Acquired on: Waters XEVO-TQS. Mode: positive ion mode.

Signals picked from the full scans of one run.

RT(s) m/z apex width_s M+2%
802 157.888 2.6e7 267 -
808 158.016 2.6e7 267 -
825 271.037 5.6e7 17 -
825 271.165 5.6e7 16 -
825 270.909 5.5e7 17 -
825 270.973 5.4e7 18 -
825 271.229 5.2e7 17 -
825 271.293 5.1e7 18 -
825 271.357 4.8e7 16 -
825 270.845 4.7e7 19 -
825 271.421 4.6e7 16 -
825 270.717 4.3e7 18 -
825 271.485 3.6e7 17 -
825 270.653 3.5e7 17 -
825 271.549 2.5e7 16 -
825 121.258 2.4e7 22 -
825 383.152 2.1e7 21 -
825 383.408 2.0e7 16 -
825 382.960 1.9e7 17 -
826 271.101 5.3e7 17 -
826 383.216 2.0e7 19 -
827 120.938 2.2e7 28 -
828 270.781 4.4e7 19 -
853 586.556 3.7e7 364 -
855 586.940 2.1e7 230 -
858 586.108 3.7e7 355 -
864 224.741 3.2e7 23 -
865 395.509 4.1e7 20 -
865 395.637 2.6e7 18 -
866 395.253 6.0e7 19 -
866 395.189 5.7e7 20 -
866 395.125 5.7e7 19 -
866 395.317 5.7e7 20 -
866 395.381 5.2e7 19 -
866 225.061 4.3e7 19 -
866 394.677 3.7e7 19 -
866 395.701 2.3e7 17 -
866 224.613 2.3e7 20 -
866 225.446 2.2e7 21 -
867 394.933 5.5e7 21 -
867 394.869 5.3e7 19 -
867 394.805 4.7e7 20 -
867 225.125 4.2e7 19 -
867 225.189 3.9e7 21 -
867 224.933 3.8e7 20 -
867 224.997 3.8e7 22 -
867 225.254 3.6e7 20 -
867 224.805 3.5e7 20 -
867 225.318 3.3e7 23 -
867 224.869 3.3e7 23 -
867 225.382 3.2e7 22 -
867 224.677 2.8e7 19 -
868 395.061 6.0e7 20 -
868 395.445 4.8e7 19 -
868 394.741 4.1e7 21 -
868 395.573 3.1e7 21 -
869 394.997 5.6e7 20 -
904 144.952 2.6e7 447 -
931 144.696 2.6e7 425 -
934 99.612 8.2e7 290 -
935 100.316 1.1e8 297 -
944 100.060 1.3e8 298 -
944 99.740 1.1e8 291 -
944 99.676 9.5e7 274 -
947 100.445 5.4e7 274 -
950 99.548 5.7e7 275 -
956 100.188 1.3e8 294 -
958 144.888 3.1e7 385 -
958 144.760 2.9e7 385 -
958 145.144 2.8e7 408 -
958 144.824 2.6e7 417 -
958 144.568 2.3e7 392 -
963 144.632 2.3e7 447 -
969 99.868 1.3e8 294 -
970 100.380 8.5e7 286 -
973 205.147 8.0e7 352 -
973 204.955 7.4e7 354 -
974 205.339 6.5e7 385 -
974 204.634 4.5e7 342 -
979 205.211 7.0e7 354 -
979 205.275 6.8e7 353 -
979 204.891 6.8e7 362 -
979 204.762 6.4e7 346 -
979 205.467 3.4e7 353 -
980 204.698 5.2e7 365 -
982 145.016 2.6e7 446 -
982 205.531 2.1e7 366 -
985 99.932 1.3e8 298 -
986 99.996 1.3e8 298 -
986 100.124 1.3e8 298 -
986 100.252 1.3e8 303 -
987 99.804 1.2e8 303 -
987 205.403 5.0e7 355 -
989 204.827 6.3e7 353 -
993 204.570 3.5e7 329 -
998 205.019 7.8e7 352 -
998 205.083 7.3e7 353 -
1006 315.410 4.0e7 25 -
1006 145.080 2.6e7 428 -
1006 145.208 2.5e7 437 -
1007 426.946 3.2e7 25 -
1007 315.538 2.3e7 38 -
1007 444.297 2.3e7 25 -
1007 444.425 2.2e7 26 -
1007 444.041 2.0e7 23 -
1008 427.202 4.3e7 22 -
1008 315.218 4.2e7 29 -
1008 427.330 4.1e7 25 -
1008 427.394 4.1e7 20 -
1008 427.074 4.1e7 23 -
1008 314.962 3.9e7 26 -
1008 315.026 3.8e7 33 -
1008 427.266 3.8e7 24 -
1008 427.458 3.5e7 23 -
1008 426.882 3.0e7 26 -
1008 426.818 2.8e7 22 -
1008 426.754 2.2e7 21 -
1008 443.977 2.1e7 25 -
1009 315.154 4.0e7 28 -
1009 427.138 3.9e7 22 -
1009 315.090 3.9e7 28 -
1009 315.346 3.7e7 33 -
1009 314.898 3.6e7 35 -
1009 314.834 3.4e7 32 -
1009 314.706 2.6e7 22 -
1009 444.233 2.3e7 24 -
1009 444.361 2.2e7 21 -
1009 444.553 2.2e7 22 -
1010 315.282 4.0e7 28 -
1010 427.010 3.6e7 24 -
1010 315.474 3.1e7 32 -
1010 427.586 2.9e7 22 -
1010 314.770 2.9e7 34 -
1010 444.169 2.5e7 24 -
1010 427.650 2.4e7 23 -
1010 444.105 2.3e7 24 -
1010 443.913 2.1e7 22 -
1010 444.489 2.0e7 26 -
1011 427.522 3.3e7 23 -
1022 132.593 2.2e7 75 -
1023 133.105 3.2e7 156 -
1025 688.668 2.7e7 56 -
1027 133.169 3.1e7 110 -
1028 586.748 3.0e7 314 -
1028 132.721 2.8e7 128 -
1028 586.876 2.2e7 57 -
1029 586.300 4.2e7 330 -
1029 586.492 4.1e7 63 -
1029 586.620 3.8e7 320 -
1029 586.684 3.2e7 305 -
1029 585.980 3.1e7 316 -
1029 586.812 2.4e7 48 -
1031 148.923 5.5e7 35 -
1031 149.179 4.8e7 73 -
1031 149.115 4.8e7 69 -
1031 148.602 4.5e7 70 -
1031 586.172 3.8e7 346 -
1031 149.307 3.5e7 75 -
1031 586.044 3.3e7 337 -
1031 148.538 3.1e7 71 -
1031 585.916 2.8e7 59 -
1032 148.859 4.8e7 73 -
1032 148.730 4.5e7 69 -
1032 148.794 4.3e7 69 -
1032 149.243 4.3e7 71 -
1032 688.156 2.8e7 59 -
1032 57.088 2.1e7 48 -
1033 71.049 2.8e7 77 -
1033 687.964 2.2e7 47 -
1034 132.913 3.2e7 107 -
1034 71.241 2.7e7 64 -
1034 132.657 2.5e7 94 -
1035 586.236 4.2e7 326 -
1035 133.297 3.0e7 75 -
1036 586.364 4.2e7 343 -
1036 586.428 4.2e7 347 -
1036 132.849 3.3e7 81 -
1036 132.977 3.2e7 153 -
1036 688.604 2.8e7 63 -
1036 133.361 2.4e7 77 -
1037 532.329 4.3e7 35 -
1037 532.393 4.3e7 40 -
1037 532.009 4.2e7 36 -
1037 532.521 3.9e7 35 -
1037 133.233 3.1e7 108 -
1037 133.041 3.0e7 129 -
1037 278.785 2.8e7 623 -
1037 688.476 2.8e7 73 -
1037 279.361 2.5e7 619 -
1037 498.205 2.2e7 24 -
1037 532.842 2.1e7 27 -
1038 630.282 9.1e7 43 -
1038 630.346 9.0e7 45 -
1038 630.154 7.6e7 54 -
1038 629.962 5.8e7 43 -
1038 629.898 4.3e7 34 -
1038 532.073 4.1e7 35 -
1038 532.585 3.4e7 36 -
1038 531.881 3.2e7 32 -
1038 688.412 3.1e7 68 -
1038 70.857 3.0e7 72 -
1038 70.793 2.7e7 74 -
1038 498.141 2.3e7 20 -
1038 512.546 2.2e7 13 -
1038 498.525 2.2e7 15 -
1038 498.333 2.2e7 19 -
1038 498.269 2.2e7 21 -
1038 278.657 2.2e7 138 -
1038 498.013 2.0e7 16 -
1038 498.077 1.9e7 21 -
1039 532.649 3.2e7 35 -
1039 688.284 3.2e7 64 -
1039 532.713 3.0e7 31 -
1039 688.220 2.9e7 59 -
1039 71.177 2.8e7 59 -
1039 532.778 2.4e7 32 -
1039 498.397 2.3e7 22 -
1039 498.461 2.2e7 20 -
1039 688.732 2.1e7 52 -
1039 84.818 2.0e7 43 -
1040 136.179 3.3e7 61 -
1040 688.348 3.1e7 67 -
1040 512.418 2.8e7 16 -
1040 278.913 2.7e7 617 -
1040 512.482 2.5e7 15 -
1040 512.162 2.4e7 15 -
1040 533.034 2.1e7 16 -
1040 512.034 2.1e7 14 -
1040 511.970 2.0e7 12 -
1041 135.987 3.1e7 63 -
1041 149.371 3.0e7 67 -
1041 136.243 3.0e7 60 -
1041 688.540 2.9e7 59 -
1041 688.092 2.6e7 64 -
1041 512.290 2.6e7 15 -
1041 512.098 2.5e7 16 -
1041 688.028 2.5e7 55 -
1041 512.354 2.4e7 15 -
1041 512.226 2.3e7 16 -
1041 512.610 2.1e7 11 -
1041 688.796 2.0e7 42 -
1042 532.201 4.8e7 31 -
1042 148.666 4.4e7 67 -
1042 531.945 3.7e7 35 -
1042 135.923 3.2e7 59 -
1042 135.859 3.1e7 60 -
1042 135.795 3.0e7 62 -
1042 135.731 2.8e7 63 -
1042 70.601 2.1e7 67 -
1043 148.987 4.9e7 73 -
1043 149.051 4.7e7 76 -
1043 532.265 4.5e7 33 -
1043 532.457 4.5e7 35 -
1043 532.137 4.3e7 33 -
1043 136.051 3.4e7 61 -
1043 279.105 3.1e7 615 -
1043 70.921 3.0e7 71 -
1043 132.785 3.0e7 109 -
1043 293.448 2.9e7 70 -
1043 70.985 2.8e7 73 -
1043 136.307 2.8e7 61 -
1043 70.729 2.8e7 66 -
1043 71.113 2.7e7 67 -
1043 70.665 2.4e7 72 -
1043 528.424 2.3e7 9 -
1043 531.817 2.2e7 25 -
1043 530.409 2.1e7 10 -
1043 530.281 2.1e7 6 -
1043 530.345 2.1e7 11 -
1043 530.217 2.1e7 7 -
1043 530.089 2.0e7 6 -
1043 530.153 2.0e7 5 -
1043 528.232 2.0e7 12 -
1043 532.905 2.0e7 30 -
1043 293.576 2.0e7 67 -
1043 528.168 1.9e7 7 -
1044 136.115 3.4e7 59 -
1044 279.233 3.0e7 613 -
1044 279.169 2.9e7 622 -
1044 135.539 2.1e7 57 -
1045 279.425 2.2e7 136 -
1046 150.908 2.9e7 67 -
1047 81.040 2.8e7 55 -
1047 278.593 2.0e7 157 -
1049 117.992 7.9e7 22 -
1049 118.312 7.4e7 19 -
1049 117.800 7.3e7 21 -
1049 117.671 5.8e7 18 -
1049 121.002 2.4e7 82 -
1049 80.720 2.4e7 59 -
1049 96.794 2.0e7 72 -
1050 723.879 5.9e7 15 -
1050 723.814 5.5e7 15 -
1050 724.583 5.3e7 15 -
1050 724.711 4.2e7 15 -
1050 724.967 4.0e7 13 -
1050 724.775 3.8e7 16 -
1050 725.095 3.6e7 14 -
1050 725.031 3.5e7 16 -
1050 725.159 3.3e7 17 -
1050 117.543 3.1e7 24 -
1050 725.479 2.4e7 12 -
1050 81.296 2.2e7 51 -
1051 118.056 8.4e7 18 -
1051 724.263 8.1e7 15 -
1051 118.120 8.1e7 21 -
1051 724.327 8.1e7 14 -
1051 724.135 7.9e7 16 -
1051 118.248 7.9e7 16 -
1051 724.199 7.7e7 16 -
1051 724.071 7.6e7 15 -
1051 724.391 7.6e7 15 -
1051 117.864 7.5e7 16 -
1051 724.006 7.2e7 14 -
1051 724.455 7.1e7 15 -
1051 724.519 6.9e7 14 -
1051 723.943 6.6e7 15 -
1051 724.647 4.8e7 15 -
1051 724.839 4.0e7 14 -
1051 724.903 3.8e7 15 -
1051 725.351 3.2e7 13 -
1051 725.223 3.2e7 15 -
1051 725.287 3.0e7 15 -
1051 80.976 2.7e7 57 -
1051 725.415 2.6e7 12 -
1051 150.716 2.3e7 71 -
1051 725.543 2.3e7 9 -
1052 117.928 8.4e7 17 -
1052 277.248 8.2e7 46 -
1052 118.184 8.2e7 20 -
1052 117.736 6.7e7 19 -
1052 118.376 5.6e7 16 -
1052 117.607 4.7e7 22 -
1052 723.750 4.0e7 14 -
1052 118.440 3.2e7 25 -
1052 107.297 2.1e7 30 -
1052 723.686 2.0e7 9 -
1052 109.090 2.0e7 59 -
1053 277.376 7.8e7 46 -
1053 276.864 7.2e7 45 -
1053 277.568 4.6e7 45 -
1053 69.064 3.0e7 47 -
1053 279.297 2.8e7 621 -
1053 278.849 2.8e7 612 -
1053 150.780 2.8e7 68 -
1053 150.588 2.4e7 64 -
1053 107.233 2.2e7 53 -
1053 179.212 2.0e7 67 -
1054 277.056 8.8e7 47 -
1054 277.184 8.6e7 46 -
1054 277.120 7.8e7 48 -
1054 277.440 7.4e7 45 -
1054 276.800 6.2e7 46 -
1054 276.736 6.2e7 47 -
1054 277.632 3.4e7 44 -
1054 95.065 3.4e7 58 -
1054 95.257 2.9e7 59 -
1054 151.292 2.7e7 67 -
1054 68.936 2.6e7 70 -
1054 95.321 2.5e7 58 -
1054 81.104 2.5e7 53 -
1054 80.784 2.5e7 55 -
1054 97.114 2.4e7 62 -
1054 97.050 2.3e7 72 -
1054 292.680 2.3e7 51 -
1054 278.208 2.2e7 40 -
1054 277.888 2.0e7 34 -
1054 278.273 2.0e7 37 -
1054 107.105 1.9e7 75 -
1055 276.672 3.9e7 48 -
1055 293.064 3.6e7 69 -
1055 293.192 3.5e7 70 -
1055 293.128 3.5e7 70 -
1055 293.320 3.4e7 69 -
1055 292.936 3.4e7 70 -
1055 293.000 3.4e7 71 -
1055 293.384 3.2e7 69 -
1055 68.808 2.6e7 69 -
1055 80.848 2.5e7 55 -
1055 96.922 2.4e7 65 -
1055 82.769 2.2e7 53 -
1055 135.218 2.1e7 56 -
1055 80.592 2.0e7 34 -
1056 94.809 2.9e7 63 -
1056 136.371 2.3e7 64 -
1056 122.987 2.2e7 86 -
1056 121.258 2.2e7 66 -
1057 69.192 2.8e7 56 -
1057 81.168 2.8e7 57 -
1057 278.721 2.5e7 617 -
1057 151.356 2.2e7 67 -
1058 151.164 3.1e7 63 -
1058 80.912 3.0e7 51 -
1058 151.100 2.9e7 60 -
1058 150.844 2.8e7 64 -
1058 293.512 2.8e7 70 -
1058 68.744 2.7e7 57 -
1058 68.680 2.6e7 68 -
1058 147.258 2.6e7 80 -
1058 277.952 2.0e7 33 -
